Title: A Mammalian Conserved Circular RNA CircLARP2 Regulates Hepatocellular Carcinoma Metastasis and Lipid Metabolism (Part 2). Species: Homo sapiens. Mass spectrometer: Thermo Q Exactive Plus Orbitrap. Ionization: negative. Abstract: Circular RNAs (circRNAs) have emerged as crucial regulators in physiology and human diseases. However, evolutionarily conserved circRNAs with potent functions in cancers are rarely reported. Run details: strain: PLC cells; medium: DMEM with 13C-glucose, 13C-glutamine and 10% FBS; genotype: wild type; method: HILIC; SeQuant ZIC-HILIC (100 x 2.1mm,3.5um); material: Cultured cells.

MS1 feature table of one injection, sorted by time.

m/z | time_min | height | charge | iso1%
289.973 | 1.36 | 1.7e5 | - | -
167.032 | 1.36 | 2.3e5 | - | -
179.936 | 1.37 | 2.1e5 | - | -
132.868 | 1.40 | 3.4e5 | - | -
203.082 | 1.43 | 1.7e5 | - | -
349.013 | 1.44 | 3.3e5 | - | -
256.955 | 1.45 | 1.8e5 | - | -
181.050 | 1.46 | 3.5e5 | 1 | 10
206.973 | 1.47 | 3.8e5 | - | -
202.108 | 1.47 | 2.1e5 | - | -
224.084 | 1.47 | 2.1e5 | 1 | 13
207.931 | 1.50 | 1.2e6 | - | -
132.868 | 1.50 | 3.6e5 | - | -
252.829 | 1.50 | 1.6e5 | - | -
336.859 | 1.56 | 6.7e5 | - | -
121.029 | 1.56 | 3.0e5 | - | -
453.786 | 1.58 | 2.4e5 | - | -
326.830 | 1.58 | 3.4e5 | - | -
340.836 | 1.59 | 2.1e5 | - | -
192.061 | 1.67 | 1.9e5 | - | -
239.903 | 1.73 | 4.0e5 | - | -
198.936 | 1.77 | 9.0e5 | - | -
275.854 | 2.00 | 4.7e5 | 1 | 5
295.912 | 2.00 | 2.1e5 | - | -
240.085 | 2.04 | 5.3e5 | 1 | 13
272.023 | 2.04 | 3.0e5 | 1 | 12
111.081 | 2.04 | 2.0e5 | - | -
127.015 | 2.04 | 5.4e5 | - | -
122.025 | 2.04 | 3.8e5 | - | -
317.020 | 2.04 | 1.7e5 | - | -
136.910 | 2.05 | 3.3e5 | - | -
159.066 | 2.17 | 8.8e5 | 1 | 8
216.124 | 2.19 | 7.9e5 | 1 | 13
228.124 | 2.20 | 3.2e5 | - | -
165.019 | 2.20 | 1.9e5 | - | -
129.056 | 2.22 | 1.7e5 | - | -
325.096 | 2.26 | 1.9e5 | - | -
230.140 | 2.27 | 4.3e5 | 1 | 11
203.092 | 2.28 | 2.8e5 | 1 | 13
288.145 | 2.28 | 1.8e5 | 1 | 17
125.097 | 2.30 | 1.1e6 | 1 | 8
244.072 | 2.30 | 7.2e5 | 1 | 9
208.095 | 2.30 | 6.1e5 | 1 | 10
322.088 | 2.30 | 5.3e5 | 1 | 13
286.038 | 2.30 | 4.1e5 | - | -
331.036 | 2.30 | 3.3e5 | - | -
312.060 | 2.30 | 2.8e5 | - | -
311.986 | 2.30 | 2.4e5 | - | -
288.039 | 2.30 | 2.3e5 | - | -
356.984 | 2.30 | 2.3e5 | - | -
276.009 | 2.30 | 2.3e5 | - | -
187.110 | 2.30 | 2.2e5 | - | -
406.966 | 2.30 | 1.7e5 | - | -
142.124 | 2.30 | 1.6e5 | - | -
346.955 | 2.30 | 8.6e5 | 1 | 10
350.949 | 2.30 | 2.3e5 | - | -
377.041 | 2.30 | 2.1e5 | - | -
390.076 | 2.30 | 1.8e5 | - | -
247.119 | 2.31 | 4.3e5 | 1 | 15
255.822 | 2.32 | 1.1e6 | - | -
257.819 | 2.32 | 9.9e5 | - | -
219.845 | 2.32 | 9.0e5 | - | -
221.842 | 2.32 | 5.8e5 | - | -
259.816 | 2.32 | 3.7e5 | - | -
265.851 | 2.32 | 1.9e5 | - | -
242.140 | 2.35 | 9.7e5 | 1 | 12
131.071 | 2.35 | 2.4e5 | - | -
186.077 | 2.36 | 6.5e5 | 1 | 16
259.081 | 2.36 | 4.7e5 | - | -
189.087 | 2.36 | 3.8e5 | - | -
190.091 | 2.36 | 3.0e5 | - | -
254.065 | 2.36 | 1.9e5 | - | -
206.046 | 2.36 | 1.1e6 | - | -
174.104 | 2.36 | 2.7e5 | - | -
320.075 | 2.36 | 1.7e5 | - | -
172.098 | 2.36 | 2.1e5 | - | -
221.947 | 2.37 | 3.7e5 | - | -
245.103 | 2.37 | 1.8e5 | - | -
288.620 | 2.37 | 2.0e5 | - | -
111.081 | 2.38 | 2.1e5 | - | -
195.064 | 2.38 | 8.7e5 | 1 | 9
263.051 | 2.38 | 2.8e5 | - | -
253.023 | 2.38 | 1.7e5 | - | -
198.113 | 2.39 | 6.6e5 | 1 | 11
247.100 | 2.39 | 2.9e5 | 1 | 11
245.151 | 2.39 | 2.2e5 | - | -
259.119 | 2.43 | 2.2e5 | 1 | 15
217.108 | 2.43 | 4.9e5 | 1 | 10
249.978 | 2.43 | 3.6e5 | - | -
182.988 | 2.44 | 3.9e5 | - | -
365.027 | 2.44 | 3.7e5 | 1 | 15
279.614 | 2.45 | 4.1e5 | - | -
329.122 | 2.45 | 1.8e5 | - | -
181.054 | 2.45 | 1.1e6 | 1 | 7
312.114 | 2.45 | 2.8e5 | 1 | 24
268.117 | 2.45 | 2.6e5 | - | -
524.300 | 2.45 | 1.7e5 | - | -
144.045 | 2.46 | 7.1e5 | - | -
193.051 | 2.48 | 2.3e5 | - | -
127.076 | 2.49 | 1.0e6 | 1 | 8
